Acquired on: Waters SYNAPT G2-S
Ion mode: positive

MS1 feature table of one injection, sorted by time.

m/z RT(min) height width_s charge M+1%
272.093 1.28 1.1e3 19 - -
426.159 1.28 8.3e2 14 - -
323.110 1.28 8.1e2 20 - -
359.166 1.28 8.1e2 15 - -
437.099 1.28 7.2e2 12 - -
190.133 1.28 7.0e2 25 - -
442.119 1.28 7.0e2 10 - -
336.105 1.28 7.0e2 15 - -
292.059 1.28 5.1e2 13 - -
281.174 1.28 4.7e2 13 - -
175.123 1.28 4.5e2 15 - -
355.099 1.30 2.5e3 17 - -
321.059 1.30 1.6e3 12 - -
230.138 1.30 1.5e3 29 - -
284.092 1.30 1.5e3 12 - -
112.087 1.30 1.2e3 7 - -
212.127 1.30 1.1e3 7 - -
239.103 1.30 9.3e2 24 - -
273.093 1.30 9.2e2 13 - -
280.154 1.30 8.5e2 9 - -
309.110 1.30 8.1e2 36 - -
251.163 1.30 7.5e2 6 - -
286.107 1.30 7.2e2 11 - -
228.100 1.30 7.0e2 19 - -
308.085 1.30 7.0e2 11 - -
303.142 1.30 6.6e2 7 - -
277.142 1.30 5.6e2 16 - -
328.211 1.30 5.5e2 11 - -
195.101 1.30 5.5e2 12 - -
455.061 1.30 5.2e2 11 - -
322.019 1.30 5.1e2 11 - -
331.076 1.30 5.0e2 8 - -
229.066 1.30 4.6e2 9 - -
122.024 1.32 2.5e3 17 - -
255.073 1.32 2.4e3 8 - -
246.022 1.32 1.8e3 15 - -
284.110 1.32 1.6e3 16 - -
301.125 1.32 1.6e3 9 - -
293.135 1.32 1.6e3 19 - -
413.120 1.32 1.3e3 20 - -
